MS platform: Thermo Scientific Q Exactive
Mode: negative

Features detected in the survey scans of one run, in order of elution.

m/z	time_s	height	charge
578.952	1059	1.0e5	-
574.910	1059	9.6e4	-
552.928	1059	8.7e4	-
384.951	1060	4.5e5	-
196.994	1060	4.2e5	-
386.943	1060	3.9e5	-
232.979	1060	2.4e5	-
518.930	1060	2.0e5	-
580.905	1060	1.8e5	-
112.052	1060	1.6e5	-
232.925	1060	1.5e5	-
492.907	1060	1.5e5	-
173.957	1060	1.5e5	-
314.969	1060	1.4e5	-
600.933	1060	1.4e5	-
490.915	1060	1.3e5	-
470.925	1060	1.2e5	-
370.981	1060	1.2e5	-
728.879	1060	1.2e5	-
329.174	1060	1.2e5	-
362.988	1060	1.1e5	-
572.918	1060	9.0e4	-
484.919	1060	8.5e4	-
402.916	1060	7.6e4	-
510.943	1060	7.2e4	-
157.053	1060	7.0e4	-
138.970	1060	6.2e4	-
101.981	1060	3.5e5	-
157.994	1060	3.0e5	-
222.915	1060	2.6e5	-
101.061	1060	2.6e5	-
436.928	1060	2.2e5	-
329.980	1060	1.8e5	-
388.922	1060	1.8e5	-
380.935	1060	1.6e5	-
280.969	1060	1.3e5	-
304.855	1060	1.2e5	-
408.912	1060	1.1e5	-
498.902	1060	1.1e5	-
261.979	1060	1.0e5	-
174.955	1060	7.2e4	-
381.009	1060	6.9e4	-
239.997	1060	6.8e4	-
83.025	1061	3.5e5	-
98.975	1061	2.8e5	-
180.932	1061	2.5e5	-
369.972	1061	1.5e5	-
96.976	1061	1.1e5	-
410.904	1061	9.6e4	-
462.938	1061	9.2e4	-
287.969	1061	7.0e4	-
435.944	1061	6.9e4	-
158.995	1061	6.7e4	-
447.967	1061	6.5e4	-
156.928	1061	6.5e4	-
258.047	1061	6.3e4	-
458.910	1061	4.2e5	-
368.919	1061	2.6e5	-
306.919	1061	2.2e5	-
330.964	1061	2.1e5	-
326.909	1061	1.7e5	-
248.960	1061	1.5e5	-
482.871	1061	1.4e5	-
164.978	1061	1.3e5	-
117.929	1061	1.2e5	-
412.883	1061	8.2e4	-
347.886	1061	8.2e4	-
247.976	1061	7.4e4	-
542.892	1061	5.9e4	-
114.934	1061	5.7e4	-
280.985	1061	5.2e4	-
268.924	1062	4.0e5	-
334.896	1062	3.6e5	-
286.916	1062	2.9e5	-
298.932	1062	2.5e5	-
400.868	1062	2.1e5	-
354.925	1062	1.9e5	-
416.899	1062	1.8e5	-
158.939	1062	1.3e5	-
344.932	1062	1.1e5	-
262.929	1062	1.1e5	-
346.911	1062	9.8e4	-
121.031	1062	9.4e4	-
588.835	1062	8.3e4	-
94.951	1062	7.3e4	-
367.882	1062	4.5e4	-
220.944	1062	4.5e5	-
130.060	1062	2.1e5	-
299.006	1062	1.1e5	-
101.010	1062	1.1e5	-
278.932	1062	7.9e4	-
328.901	1062	7.3e4	-
350.870	1062	5.6e4	-
138.999	1062	5.0e4	-
95.980	1063	2.8e5	-
198.965	1063	1.7e5	-
202.953	1063	1.0e5	-
438.907	1063	8.2e4	-
312.914	1063	7.4e4	-
342.895	1063	6.8e4	-
238.958	1063	6.6e4	-
378.886	1063	5.4e4	-
440.886	1063	5.0e4	-
332.943	1063	4.7e4	-
264.934	1063	4.3e4	-
434.009	1063	4.1e4	-
179.976	1064	1.2e5	-
157.053	1064	5.5e4	-
182.988	1064	1.2e5	-
177.983	1064	1.1e5	-
204.913	1064	1.1e5	-
99.046	1064	8.5e4	-
242.965	1064	6.9e4	-
201.020	1065	2.1e5	-
206.950	1065	1.8e5	-
244.906	1065	1.7e5	-
272.922	1065	1.4e5	-
283.029	1065	8.8e4	-
612.796	1065	5.1e4	-
134.973	1065	3.3e5	-
356.904	1065	1.2e5	-
256.995	1065	7.4e4	-
198.936	1065	7.4e4	-
80.012	1065	7.0e4	-
137.996	1065	4.0e4	-
264.908	1066	1.2e5	-
180.977	1066	7.6e4	-
330.880	1066	6.5e4	-
113.024	1066	5.9e4	-
224.916	1066	1.9e5	-
352.006	1066	7.5e4	-
436.844	1066	5.0e4	-
96.960	1067	1.6e5	-
118.951	1067	1.4e5	-
176.044	1067	9.2e4	-
145.087	1067	4.0e4	-
98.974	1068	1.2e5	-
159.009	1068	5.1e4	-
177.987	1068	3.9e4	-
158.970	1068	5.9e4	-
196.929	1068	4.9e4	-
254.961	1069	7.7e4	-
158.944	1069	7.3e4	-
178.896	1069	5.2e4	-
370.873	1069	4.1e4	-
98.975	1070	1.8e5	-
140.999	1071	9.7e4	-
155.065	1071	5.4e4	-
96.985	1072	6.2e4	-
145.970	1072	4.6e4	-
136.962	1072	7.2e4	-
180.932	1072	4.8e4	-
222.915	1072	3.8e4	-
96.939	1073	2.0e5	-
98.975	1073	1.2e5	-
94.951	1073	8.5e4	-
178.897	1073	3.8e4	-
113.024	1075	5.6e4	-
97.000	1075	2.5e5	-
155.065	1075	7.2e4	-
178.963	1076	6.2e4	-
107.044	1076	4.0e4	-
180.952	1077	6.6e4	-
96.939	1078	2.5e5	-
94.951	1078	1.0e5	-
145.042	1078	5.9e4	-
155.065	1081	8.7e4	-
97.000	1082	2.3e5	-
95.011	1082	8.6e4	-
78.981	1082	7.6e4	-
333.066	1082	4.5e4	-
173.178	1082	5.9e4	-
131.035	1082	5.5e4	-
181.059	1082	4.0e4	-
96.939	1083	2.8e5	-
145.042	1083	2.5e5	-
94.951	1083	1.1e5	-
78.936	1083	9.0e4	-
154.940	1083	5.1e4	-
185.091	1084	4.3e5	-
145.154	1085	3.0e5	-
97.000	1085	2.8e5	-
267.094	1085	2.0e5	-
95.010	1085	1.2e5	-
78.981	1085	9.6e4	-
291.055	1085	5.6e4	-
131.130	1085	5.2e4	-
178.060	1085	3.3e5	-
309.104	1085	1.2e5	-
147.102	1085	1.1e5	-
347.060	1085	9.5e4	-
277.089	1085	9.5e4	-
77.015	1085	9.5e4	-
141.036	1085	4.8e4	-
301.051	1085	4.1e4	-
357.027	1085	3.9e4	-
230.076	1086	2.6e5	1
239.040	1086	1.1e5	-
235.079	1086	8.3e4	-
195.086	1087	4.7e5	1
